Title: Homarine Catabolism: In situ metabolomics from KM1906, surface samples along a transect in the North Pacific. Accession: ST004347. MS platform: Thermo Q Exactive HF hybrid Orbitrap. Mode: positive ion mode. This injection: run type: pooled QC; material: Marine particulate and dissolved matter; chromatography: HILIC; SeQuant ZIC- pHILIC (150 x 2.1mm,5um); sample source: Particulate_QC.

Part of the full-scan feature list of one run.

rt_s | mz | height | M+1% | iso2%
756 | 439.143 | 7.9e4 | - | -
756 | 278.995 | 5.7e4 | - | -
756 | 608.089 | 4.2e4 | - | -
756 | 261.006 | 4.5e4 | - | -
756 | 122.097 | 3.4e4 | - | -
757 | 175.083 | 5.0e4 | - | -
758 | 118.123 | 3.7e4 | - | -
758 | 396.395 | 3.6e4 | - | -
759 | 173.031 | 1.4e5 | - | -
759 | 255.108 | 4.8e4 | - | -
759 | 439.129 | 4.6e4 | - | -
759 | 277.053 | 3.6e4 | - | -
759 | 167.154 | 3.3e4 | - | -
759 | 67.042 | 3.2e4 | - | -
760 | 277.140 | 8.8e4 | - | -
760 | 325.044 | 8.4e4 | - | -
760 | 170.012 | 4.9e4 | - | -
760 | 109.102 | 3.6e4 | - | -
761 | 417.160 | 8.6e4 | - | -
762 | 83.537 | 8.4e4 | - | -
762 | 272.970 | 3.3e4 | - | -
763 | 127.025 | 5.9e4 | - | -
763 | 172.116 | 3.6e4 | - | -
763 | 120.973 | 3.6e4 | - | -
763 | 99.041 | 3.6e4 | - | -
763 | 61.049 | 3.2e4 | - | -
764 | 101.026 | 2.4e5 | - | -
764 | 142.055 | 2.0e5 | - | -
764 | 338.091 | 4.1e4 | - | -
764 | 846.309 | 4.0e4 | - | -
764 | 350.017 | 3.1e4 | - | -
765 | 275.172 | 6.9e4 | - | -
765 | 142.048 | 4.2e4 | - | -
765 | 392.288 | 3.8e4 | - | -
765 | 229.199 | 3.3e4 | - | -
765 | 228.019 | 3.1e4 | - | -
766 | 123.007 | 5.9e4 | - | -
766 | 360.181 | 3.1e4 | - | -
766 | 223.075 | 4.8e4 | - | -
766 | 234.145 | 4.4e4 | - | -
767 | 236.074 | 3.9e4 | - | -
767 | 80.980 | 3.9e4 | - | -
768 | 144.052 | 4.9e4 | - | -
768 | 227.243 | 4.0e4 | - | -
768 | 84.064 | 4.0e4 | - | -
768 | 141.014 | 3.5e4 | - | -
769 | 262.151 | 6.7e4 | - | -
769 | 137.056 | 3.3e4 | - | -
770 | 216.095 | 4.5e4 | - | -
770 | 543.942 | 4.2e4 | - | -
771 | 111.092 | 1.2e5 | - | -
771 | 114.956 | 9.4e4 | - | -
771 | 91.543 | 5.5e4 | - | -
771 | 397.972 | 4.2e4 | - | -
771 | 102.536 | 3.7e4 | - | -
772 | 141.074 | 1.4e5 | - | -
772 | 184.057 | 6.3e4 | - | -
772 | 154.948 | 4.3e4 | - | -
772 | 181.012 | 4.1e4 | - | -
772 | 396.396 | 3.6e4 | - | -
772 | 239.964 | 3.2e4 | - | -
772 | 83.039 | 3.1e4 | - | -
772 | 454.961 | 3.1e4 | - | -
773 | 187.144 | 1.0e5 | - | -
773 | 227.245 | 4.3e4 | - | -
774 | 303.178 | 1.9e5 | - | -
774 | 60.058 | 1.8e5 | - | -
774 | 335.074 | 1.3e5 | - | -
774 | 163.033 | 8.2e4 | - | -
774 | 308.116 | 3.7e4 | - | -
774 | 383.400 | 3.1e4 | - | -
775 | 197.995 | 3.4e4 | - | -
775 | 179.054 | 3.4e4 | - | -
775 | 348.071 | 5.0e4 | - | -
776 | 439.996 | 4.7e4 | - | -
776 | 329.965 | 3.3e4 | - | -
776 | 316.000 | 3.0e4 | - | -
777 | 143.011 | 9.3e4 | - | -
777 | 438.998 | 4.6e4 | - | -
777 | 370.991 | 4.1e4 | - | -
778 | 261.156 | 1.8e5 | 16 | -
778 | 232.141 | 1.0e5 | - | -
778 | 219.048 | 4.2e4 | - | -
778 | 289.162 | 4.1e4 | - | -
779 | 60.058 | 2.1e5 | - | -
780 | 101.028 | 5.6e4 | - | -
780 | 119.036 | 3.5e4 | - | -
780 | 112.087 | 3.0e4 | - | -
781 | 73.532 | 1.1e5 | - | -
781 | 137.984 | 7.1e4 | - | -
781 | 375.116 | 3.9e4 | - | -
781 | 276.156 | 3.1e4 | - | -
782 | 116.989 | 4.7e4 | - | -
782 | 417.151 | 3.2e4 | - | -
783 | 101.985 | 9.2e4 | - | -
783 | 165.064 | 9.2e4 | - | -
783 | 122.687 | 4.7e4 | - | -
783 | 162.985 | 4.5e4 | - | -
783 | 123.396 | 4.2e4 | - | -
783 | 144.139 | 3.1e4 | - | -
785 | 190.957 | 8.4e4 | - | -
785 | 304.162 | 4.9e4 | - | -
785 | 137.063 | 3.7e4 | - | -
785 | 262.050 | 3.7e4 | - | -
787 | 89.072 | 4.1e4 | - | -
787 | 324.060 | 3.2e4 | - | -
788 | 101.028 | 4.7e4 | - | -
788 | 190.050 | 3.7e4 | - | -
789 | 73.532 | 1.2e5 | - | -
789 | 84.056 | 3.7e4 | - | -
790 | 112.062 | 1.5e5 | - | -
790 | 221.024 | 7.7e4 | - | -
790 | 96.045 | 7.0e4 | - | -
790 | 216.006 | 5.7e4 | - | -
790 | 523.207 | 5.7e4 | - | -
790 | 253.965 | 5.6e4 | - | -
790 | 96.056 | 5.6e4 | - | -
790 | 69.045 | 4.6e4 | - | -
790 | 85.052 | 4.4e4 | - | -
790 | 130.087 | 4.3e4 | - | -
790 | 122.097 | 4.0e4 | - | -
790 | 262.151 | 4.0e4 | - | -
790 | 137.057 | 3.5e4 | - | -
790 | 120.056 | 3.4e4 | - | -
790 | 115.558 | 3.3e4 | - | -
790 | 180.073 | 3.1e4 | - | -
791 | 233.981 | 7.0e4 | - | -
791 | 216.096 | 5.3e4 | - | -
791 | 167.062 | 3.3e4 | - | -
791 | 499.952 | 3.2e4 | - | -
792 | 454.961 | 3.6e4 | - | -
792 | 121.076 | 3.2e4 | - | -
792 | 142.123 | 3.0e4 | - | -
793 | 179.997 | 4.5e4 | - | -
793 | 398.968 | 4.0e4 | - | -
793 | 350.017 | 3.2e4 | - | -
794 | 182.024 | 1.4e5 | - | -
794 | 334.090 | 7.6e4 | - | -
794 | 396.395 | 4.5e4 | - | -
794 | 230.248 | 3.7e4 | - | -
794 | 212.939 | 3.3e4 | - | -
795 | 125.020 | 8.2e4 | - | -
795 | 397.972 | 3.8e4 | - | -
795 | 97.040 | 5.7e4 | - | -
795 | 416.979 | 3.9e4 | - | -
795 | 394.007 | 3.7e4 | - | -
796 | 77.039 | 4.8e4 | - | -
796 | 160.023 | 3.2e4 | - | -
796 | 61.049 | 3.1e4 | - | -
797 | 176.139 | 3.4e4 | - | -
797 | 171.138 | 3.3e4 | - | -
799 | 101.028 | 3.7e4 | - | -
799 | 324.077 | 3.7e4 | - | -
799 | 500.950 | 3.1e4 | - | -
800 | 254.999 | 5.3e4 | - | -
800 | 91.030 | 5.0e4 | - | -
800 | 285.093 | 4.6e4 | - | -
801 | 498.951 | 6.5e4 | - | -
801 | 527.146 | 4.7e4 | - | -
801 | 91.042 | 3.9e4 | - | -
801 | 325.113 | 3.0e4 | - | -
802 | 130.933 | 8.9e4 | - | -
802 | 80.980 | 3.7e4 | - | -
802 | 191.958 | 3.0e4 | - | -
803 | 522.204 | 2.4e5 | - | -
803 | 259.009 | 1.2e5 | - | -
803 | 542.941 | 4.7e4 | - | -
803 | 222.058 | 3.9e4 | - | -
803 | 544.939 | 3.2e4 | - | -
804 | 83.018 | 5.2e4 | - | -
804 | 227.247 | 4.9e4 | - | -
804 | 415.982 | 3.2e4 | - | -
805 | 411.990 | 5.2e4 | - | -
805 | 243.027 | 5.2e4 | - | -
805 | 101.028 | 4.7e4 | - | -
806 | 115.558 | 4.0e4 | - | -
807 | 183.036 | 4.0e4 | - | -
808 | 403.135 | 8.2e4 | - | -
809 | 223.987 | 6.7e4 | - | -
809 | 142.048 | 3.5e4 | - | -
810 | 496.918 | 5.0e4 | - | -
812 | 94.066 | 9.7e4 | - | -
812 | 195.975 | 8.1e4 | - | -
812 | 414.981 | 6.7e4 | - | -
812 | 328.978 | 6.2e4 | - | -
812 | 352.981 | 4.9e4 | - | -
812 | 97.085 | 4.1e4 | - | -
812 | 126.035 | 3.7e4 | - | -
812 | 243.017 | 3.4e4 | - | -
813 | 260.009 | 4.3e4 | - | -
813 | 215.019 | 4.0e4 | - | -
813 | 439.995 | 3.9e4 | - | -
813 | 130.086 | 3.4e4 | - | -
813 | 239.965 | 3.3e4 | - | -
813 | 89.072 | 3.3e4 | - | -
814 | 239.985 | 7.2e4 | - | -
814 | 396.971 | 6.2e4 | - | -
814 | 499.952 | 4.0e4 | - | -
814 | 201.001 | 3.1e4 | - | -
814 | 157.029 | 1.9e5 | - | -
